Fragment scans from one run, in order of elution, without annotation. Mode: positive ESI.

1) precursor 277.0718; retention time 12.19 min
277.070 100
263.945 7
262.982 6
262.926 9
248.936 9
245.152 5
233.149 5
232.923 4
231.052 8
219.770 4
213.042 4
165.126 6
165.048 21
84.960 8

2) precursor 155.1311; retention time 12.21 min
141.013 54
140.940 3
127.035 11
123.003 9
122.974 4
122.929 2
113.019 100
108.959 15
106.943 15
99.003 10
95.008 7
90.903 3
80.992 3
60.081 15

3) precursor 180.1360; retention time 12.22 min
134.996 11
120.981 4
116.986 10
102.970 16
84.960 100

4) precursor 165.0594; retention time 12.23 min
152.969 4
138.031 4
134.996 7
121.016 8
120.981 5
120.020 18
116.986 7
106.964 15
105.965 4
104.964 3
104.948 16
102.970 14
91.939 4
84.960 100

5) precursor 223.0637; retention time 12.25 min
223.062 100
209.012 16
207.032 24
177.994 4
177.962 7
163.977 6
163.028 4
159.983 3
149.960 3
149.024 5
145.966 8
127.956 4
84.959 3
73.047 4

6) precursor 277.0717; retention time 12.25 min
277.072 100
262.985 4
262.928 7
259.273 3
259.172 3
249.114 4
248.937 3
231.927 2
231.055 5
213.044 3
107.088 3
90.976 3
88.076 3
84.959 7

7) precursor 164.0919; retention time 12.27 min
150.969 22
132.958 30
131.962 19
122.974 15
119.019 74
118.943 15
117.946 55
104.963 100
101.008 30
99.935 59
90.948 22
88.968 42
74.953 19
72.937 22

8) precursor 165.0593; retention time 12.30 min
152.970 4
138.031 4
134.997 7
121.017 9
120.981 5
120.020 18
116.986 7
106.964 17
105.965 4
104.964 4
104.948 16
102.970 15
91.939 4
84.960 100

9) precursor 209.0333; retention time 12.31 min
181.004 3
177.008 6
162.996 25
162.959 3
149.012 2
144.990 9
134.997 2
120.981 4
102.970 15
100.958 3
98.986 5
84.960 100

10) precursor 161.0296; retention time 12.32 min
159.014 5
147.041 11
147.017 9
146.973 14
133.025 19
132.958 16
129.030 95
127.035 43
119.016 6
115.015 100
114.948 10
113.019 16
97.003 4
96.938 15

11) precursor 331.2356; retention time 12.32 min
331.236 70
252.997 4
176.989 20
174.991 8
98.984 100

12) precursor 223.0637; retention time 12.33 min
223.062 100
209.012 20
207.032 28
191.105 3
191.023 5
177.968 7
163.978 6
163.028 4
159.984 4
149.961 3
149.023 5
145.967 5
84.960 5
73.047 3

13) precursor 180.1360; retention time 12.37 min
134.996 10
120.981 4
116.986 9
102.970 15
84.960 100

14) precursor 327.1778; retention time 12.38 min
327.177 100
317.037 1
299.027 4
250.999 3
174.992 12
98.984 43

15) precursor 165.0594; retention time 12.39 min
152.969 4
138.030 4
134.996 7
121.016 9
120.981 5
120.020 18
116.986 7
106.964 16
105.965 4
104.948 15
102.970 14
91.939 4
84.960 100
70.980 4

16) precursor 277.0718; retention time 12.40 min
277.073 100
263.945 2
262.986 3
262.930 2
250.033 2
249.936 2
248.936 4
245.073 2
231.054 3
220.907 2
213.045 2
171.139 2
165.049 2
84.960 4

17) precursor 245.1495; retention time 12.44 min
245.152 100
231.970 8
231.049 4
219.934 4
217.954 15
213.958 8
204.071 4
203.939 6
201.923 13
199.943 7
198.986 3
189.048 15
183.912 25
157.097 11

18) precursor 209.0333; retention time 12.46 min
181.004 4
177.011 6
162.997 26
162.959 3
149.012 2
144.990 8
120.981 3
102.970 15
100.958 4
98.986 5
84.960 100

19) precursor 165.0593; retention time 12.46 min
152.970 5
138.030 4
134.996 7
121.017 8
120.981 5
120.020 19
116.986 7
106.964 18
105.965 4
104.964 4
104.948 18
102.970 13
91.939 4
84.960 100

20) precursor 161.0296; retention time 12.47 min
159.014 5
147.041 12
147.016 10
146.973 14
133.025 19
132.959 15
129.030 99
127.035 44
119.016 6
115.015 100
114.948 10
113.019 13
97.004 4
96.938 16

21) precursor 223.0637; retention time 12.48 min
223.062 100
217.115 4
209.012 15
207.032 22
191.105 3
191.024 7
177.996 3
177.964 7
163.978 9
163.028 6
149.023 5
145.966 9
127.956 3
84.960 7

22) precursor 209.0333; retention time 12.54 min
181.005 3
177.009 6
162.996 27
162.959 3
144.990 8
134.998 2
120.981 4
102.970 15
100.958 3
98.986 5
84.960 100

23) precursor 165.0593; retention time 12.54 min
152.970 4
138.030 4
134.996 8
121.016 9
120.981 5
120.020 19
116.986 7
106.964 18
105.965 4
104.963 4
104.948 17
102.970 14
91.939 4
84.960 100

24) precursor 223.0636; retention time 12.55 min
223.062 100
209.010 18
207.032 23
205.159 4
191.104 5
191.023 8
177.996 4
177.967 7
163.977 9
163.026 8
149.024 8
145.966 10
127.955 6
84.959 8

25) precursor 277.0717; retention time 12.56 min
249.153 9
249.101 11
245.153 26
245.105 7
235.169 100
235.086 14
231.129 9
231.088 57
217.108 7
217.072 9
213.080 16
179.107 15
57.070 10
56.965 11

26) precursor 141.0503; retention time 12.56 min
127.034 100
123.056 4
113.019 76
99.003 6
98.941 4
96.962 8
95.008 5
75.100 7
66.034 3

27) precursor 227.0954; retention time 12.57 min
227.095 11
214.083 3
213.079 100
203.938 3
195.067 12
180.966 3
158.964 3
134.959 4
130.906 5
90.977 24
84.959 8
72.960 6
71.952 7
56.965 29

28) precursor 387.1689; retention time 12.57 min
387.163 18
373.152 62
369.194 3
356.145 4
355.142 100
263.115 5
245.106 18
227.095 7
221.033 22
217.037 4
203.022 64
185.012 37
167.001 7
141.023 3

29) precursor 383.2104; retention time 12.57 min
369.195 21
351.186 20
249.100 18
245.107 11
231.090 100
227.096 7
213.080 72
201.079 4
195.069 9
137.057 6
123.042 4
72.959 6
71.952 6
56.965 28

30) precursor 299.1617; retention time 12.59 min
299.165 100
285.138 39
252.894 6
219.865 4
196.905 4
146.995 11
135.116 7
129.055 6
111.043 8
84.960 10

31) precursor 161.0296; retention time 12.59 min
159.013 4
147.041 13
147.016 8
146.973 12
133.025 19
132.959 15
129.030 96
127.035 42
119.017 6
115.015 100
114.948 8
113.019 14
97.004 4
96.938 13

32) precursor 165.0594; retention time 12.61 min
152.969 4
138.030 5
134.996 7
121.016 10
120.981 6
120.020 21
116.986 7
106.964 19
105.965 4
104.963 4
104.948 18
102.970 15
91.939 5
84.960 100

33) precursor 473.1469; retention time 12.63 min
473.146 100
418.087 1
417.083 7
410.177 1
409.174 13
309.121 1
266.980 2
205.023 3

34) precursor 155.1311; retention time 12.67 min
141.013 57
127.034 12
124.954 2
123.003 10
122.974 4
120.960 3
113.019 100
108.959 17
106.943 16
99.003 9
95.008 6
90.903 3
80.993 3
60.081 18

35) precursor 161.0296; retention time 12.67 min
159.013 4
147.041 12
147.016 9
146.973 12
133.025 20
132.958 12
129.030 98
127.034 45
119.017 6
115.014 100
114.948 9
113.019 14
97.004 4
96.938 13

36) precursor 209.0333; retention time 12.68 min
181.004 4
177.009 6
162.997 25
162.959 3
149.011 2
144.990 8
120.981 4
102.970 14
100.958 3
98.987 4
84.960 100

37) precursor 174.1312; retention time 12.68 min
174.129 100
161.010 20
160.961 6
160.014 41
159.016 4
157.997 3
142.950 4
132.081 9
131.982 4
118.068 9
117.966 3
116.966 2
114.964 4
98.959 21

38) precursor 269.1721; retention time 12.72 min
269.174 94
240.909 13
237.200 3
237.146 100
237.087 4
228.908 3
222.974 4
222.901 6
210.938 3
210.897 3
195.103 3
109.102 4
95.086 3
84.960 6

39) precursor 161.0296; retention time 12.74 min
159.013 3
147.041 11
147.016 8
146.973 11
133.025 17
132.959 11
129.030 95
127.035 42
119.017 6
115.015 100
114.948 8
113.019 14
97.004 4
96.938 14

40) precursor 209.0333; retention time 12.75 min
181.004 3
177.008 5
162.996 25
162.959 3
149.012 2
144.990 10
120.981 3
102.970 13
100.958 3
98.986 4
84.960 100

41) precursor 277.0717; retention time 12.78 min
277.071 100
263.939 5
262.929 8
248.937 9
235.170 6
232.922 4
231.055 9
230.923 3
220.904 4
165.129 3
140.139 15
139.135 5
123.079 3
84.960 9

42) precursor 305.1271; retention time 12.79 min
273.140 16
263.902 13
231.089 15
218.867 12
193.001 16
178.986 100
160.976 82
150.991 40
140.142 11
139.135 14
132.980 37
114.969 25
90.976 20
84.960 52

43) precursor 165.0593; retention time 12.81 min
152.970 5
138.031 5
134.996 7
121.016 11
120.981 5
120.020 23
116.986 7
106.964 20
105.965 4
104.964 4
104.948 20
102.970 14
91.939 5
84.960 100

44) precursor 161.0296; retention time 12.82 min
159.012 5
147.041 11
147.016 8
146.973 13
133.025 19
132.959 11
129.030 96
127.035 41
119.016 6
115.015 100
114.948 9
113.019 14
97.004 4
96.938 14

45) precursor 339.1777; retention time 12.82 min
339.174 100
329.054 2
321.139 3
311.165 1
311.046 9
307.193 6
293.030 1
279.090 1
221.074 11
205.078 3
192.915 1
181.017 1
180.035 8
84.958 2

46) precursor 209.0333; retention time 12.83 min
181.006 3
177.008 5
162.996 25
162.960 3
149.011 2
144.989 8
134.997 2
120.981 3
116.998 2
102.970 14
100.958 3
98.987 4
84.960 100

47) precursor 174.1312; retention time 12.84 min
174.129 100
161.010 22
160.962 7
160.014 44
159.015 5
157.998 3
142.949 4
132.979 3
132.081 10
131.982 5
118.068 8
117.965 3
114.964 4
98.959 25

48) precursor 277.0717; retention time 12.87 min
277.073 100
263.943 4
262.929 10
249.936 5
248.933 11
245.153 6
235.174 5
231.055 11
230.920 4
220.907 6
173.077 4
140.139 5
123.080 5
84.960 8

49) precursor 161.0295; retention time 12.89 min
159.013 4
147.041 13
147.016 8
146.973 12
133.025 17
132.958 13
129.030 94
127.034 44
119.016 6
115.014 100
114.949 8
113.019 15
97.004 4
96.938 13

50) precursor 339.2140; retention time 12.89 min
329.060 3
321.143 5
311.047 9
308.191 6
307.187 100
307.109 9
205.080 2
84.959 2

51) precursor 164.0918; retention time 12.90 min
150.969 23
132.958 32
131.961 22
119.019 88
118.943 16
117.946 54
104.963 100
101.008 33
99.935 64
90.948 20
88.968 42
74.953 19
72.937 21
68.982 16

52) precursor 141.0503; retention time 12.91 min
127.034 100
123.055 3
113.019 80
99.003 4
98.942 3
96.962 10
95.008 6
82.947 3
79.013 4

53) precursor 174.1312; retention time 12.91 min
174.129 100
161.010 25
160.961 8
160.014 46
159.016 5
157.998 3
142.949 5
132.081 11
131.982 5
118.068 9
117.966 4
116.966 3
114.964 4
98.959 29

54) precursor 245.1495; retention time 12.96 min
245.150 100
231.970 5
231.047 4
219.934 2
217.954 10
213.958 5
203.938 4
201.922 8
199.944 5
198.990 3
185.928 2
183.912 17
157.097 10
84.960 3

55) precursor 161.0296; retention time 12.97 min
159.013 4
147.041 13
147.015 9
146.973 13
133.025 20
132.959 13
129.030 97
127.035 45
119.017 6
115.015 100
114.948 8
113.019 15
97.004 4
96.938 12

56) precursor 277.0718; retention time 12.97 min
277.070 100
263.941 9
263.084 8
262.928 21
249.938 10
248.935 13
235.170 14
231.924 11
231.054 16
230.922 10
221.120 28
173.079 14
165.054 8
84.960 15

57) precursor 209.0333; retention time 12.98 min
181.005 3
177.008 6
162.997 26
162.960 3
144.989 8
144.985 8
134.998 2
120.981 4
116.985 2
102.970 14
100.958 4
98.986 5
84.960 100

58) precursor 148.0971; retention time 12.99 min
134.996 2
120.981 4
116.986 3
105.070 2
102.970 15
88.076 4
84.960 100

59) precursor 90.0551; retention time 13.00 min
90.054 35
72.081 100

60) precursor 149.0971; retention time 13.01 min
136.989 18
122.974 24
119.019 13
118.979 24
106.073 7
104.963 100
102.948 17
90.948 17
88.968 22
86.954 21
85.963 27
84.960 59
72.937 17
56.942 7

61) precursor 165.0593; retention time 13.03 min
152.969 5
138.030 5
134.997 7
121.016 12
120.981 6
120.020 24
116.986 8
106.964 22
104.948 21
102.970 13
102.009 5
91.939 5
84.960 100
70.980 5

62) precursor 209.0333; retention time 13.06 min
181.004 3
177.008 5
162.997 24
162.959 3
149.012 3
144.989 8
120.981 4
102.970 15
100.958 4
98.986 4
84.960 100

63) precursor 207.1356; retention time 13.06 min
207.136 63
193.973 10
192.970 50
190.031 11
178.957 50
165.007 15
164.977 24
160.960 94
146.967 30
145.962 11
142.949 45
99.960 12
98.959 100
84.960 56

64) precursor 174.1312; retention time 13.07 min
174.129 100
161.010 21
160.961 9
160.014 47
159.016 5
145.998 3
142.949 5
132.081 10
131.982 5
118.068 8
117.966 4
116.967 4
114.965 5
98.959 27

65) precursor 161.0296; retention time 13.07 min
159.013 3
147.041 11
147.016 9
146.973 12
133.025 16
132.959 11
129.030 96
127.035 44
119.016 5
115.014 100
114.948 9
113.019 15
97.004 4
96.938 13

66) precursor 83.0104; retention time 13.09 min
55.060 18
55.055 100

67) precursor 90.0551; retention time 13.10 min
90.054 23
72.081 100

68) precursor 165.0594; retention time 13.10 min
152.970 5
138.031 6
134.996 7
121.017 13
120.981 5
120.020 27
116.986 8
106.964 23
104.948 22
102.970 14
102.009 5
91.939 6
84.960 100
70.980 5

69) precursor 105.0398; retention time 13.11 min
88.076 100
77.009 7
70.065 69
60.045 15

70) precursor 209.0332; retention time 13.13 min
181.004 3
177.008 5
162.996 25
162.959 3
149.012 2
144.989 7
144.985 7
120.981 4
116.986 2
102.970 15
100.958 4
98.987 4
84.960 100

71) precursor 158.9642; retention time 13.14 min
144.998 6
131.084 7
130.981 7
127.035 100
114.054 16
113.019 54
112.954 12
110.940 7
99.002 7
96.961 7
95.008 6
90.977 86
72.044 28
67.934 6

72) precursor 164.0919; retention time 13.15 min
150.969 23
132.958 35
131.961 27
119.019 100
118.942 17
117.946 64
104.963 98
101.008 42
99.935 77
90.948 21
88.968 48
74.953 22
72.937 23
68.982 19

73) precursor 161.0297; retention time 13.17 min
159.015 3
147.040 12
147.015 9
146.973 10
133.025 17
132.959 12
129.030 100
127.034 41
119.016 6
115.014 99
114.948 7
113.019 14
97.004 4
96.938 13

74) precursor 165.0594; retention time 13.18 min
152.969 5
138.030 6
134.996 7
121.016 13
120.981 5
120.020 27
116.986 7
106.964 21
104.948 23
102.970 14
102.009 5
91.940 6
84.960 100
70.980 5

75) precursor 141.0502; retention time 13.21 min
127.034 100
123.057 4
113.019 84
101.999 3
99.003 3
98.942 3
96.963 10
95.085 5
95.048 3
95.009 7
82.947 4

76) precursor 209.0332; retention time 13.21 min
181.005 3
177.008 6
162.996 24
162.959 2
149.012 2
144.990 9
120.980 4
116.985 2
102.970 15
100.958 3
98.986 5
84.960 100

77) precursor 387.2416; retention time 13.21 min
373.229 21
369.196 5
355.228 5
265.132 4
251.116 30
247.121 11
234.109 4
233.106 100
229.109 3
215.095 25
203.022 3
197.084 7
60.081 3
56.965 3

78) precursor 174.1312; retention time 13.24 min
174.129 100
161.010 21
160.962 8
160.014 46
159.015 5
157.998 3
145.998 4
142.949 4
132.081 11
131.982 5
118.068 7
116.966 3
114.964 5
98.959 27

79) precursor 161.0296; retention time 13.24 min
159.013 3
147.040 13
147.016 8
146.973 11
133.025 18
132.958 11
129.030 100
127.035 45
119.017 6
115.015 100
114.948 8
113.019 14
97.004 4
96.938 12

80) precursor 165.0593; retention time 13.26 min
152.969 5
138.031 6
134.996 7
121.016 14
120.981 5
120.020 29
116.986 7
106.964 24
104.948 25
102.970 14
102.009 5
91.940 7
84.960 100
70.980 5

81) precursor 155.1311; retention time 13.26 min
141.013 58
127.034 12
124.954 3
123.003 9
122.975 5
120.960 3
113.019 100
108.959 23
106.943 23
99.003 10
95.008 6
90.903 4
80.993 3
60.081 27

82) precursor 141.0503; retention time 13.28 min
127.034 100
127.013 4
113.019 70
99.003 3
98.942 3
96.962 7
95.008 6
82.947 3
75.099 3

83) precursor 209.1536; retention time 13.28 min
209.153 100
181.005 2
177.008 5
162.996 21
162.959 2
144.989 8
144.985 8
102.970 10
100.959 3
98.986 4
84.960 88

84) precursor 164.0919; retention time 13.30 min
150.969 23
132.958 33
131.962 23
119.019 97
118.943 16
117.946 68
104.963 100
101.008 39
99.935 79
90.948 21
88.968 43
87.972 16
74.953 20
72.937 20

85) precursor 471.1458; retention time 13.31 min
471.145 100
461.160 59
443.150 39
431.152 6
425.140 6
379.119 44
375.126 5
361.108 79
343.098 22
325.086 9
305.046 9
287.035 5
248.983 5
230.972 5

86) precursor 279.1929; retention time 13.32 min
279.195 100
264.954 4
250.939 40
246.945 11
232.928 83
214.918 15
204.933 16
201.047 4
186.923 10
176.937 11
158.928 23
149.024 17
84.960 17
80.948 7

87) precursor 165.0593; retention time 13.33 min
152.969 7
138.031 8
134.996 8
122.958 5
121.016 15
120.981 9
120.020 32
119.019 5
116.986 7
106.964 28
104.948 27
102.970 16
91.939 6
84.960 100

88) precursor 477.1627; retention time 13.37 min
460.301 4
416.015 3
410.175 8
409.302 4
409.175 100
236.131 45
156.025 2
126.883 2
58.961 3

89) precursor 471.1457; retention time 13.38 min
471.139 100
462.156 5
461.160 60
443.149 39
431.143 5
425.139 7
379.118 38
375.116 5
362.108 5
361.108 71
343.097 21
325.087 9
305.043 6
230.972 5

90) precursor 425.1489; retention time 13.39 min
416.394 38
393.224 48
357.147 100
336.213 23
336.105 22
314.848 25
288.918 44
232.929 24
220.932 60
191.131 23
90.976 70

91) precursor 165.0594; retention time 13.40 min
152.969 7
138.030 7
134.996 7
121.016 15
120.981 5
120.020 32
116.986 8
106.964 27
104.948 27
102.970 14
102.009 6
91.939 7
84.960 100
70.980 6

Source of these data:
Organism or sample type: Mus musculus
MS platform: Q Exactive HF
Study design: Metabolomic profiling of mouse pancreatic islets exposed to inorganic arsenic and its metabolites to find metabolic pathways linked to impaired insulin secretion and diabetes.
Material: pancreatic islets
Study: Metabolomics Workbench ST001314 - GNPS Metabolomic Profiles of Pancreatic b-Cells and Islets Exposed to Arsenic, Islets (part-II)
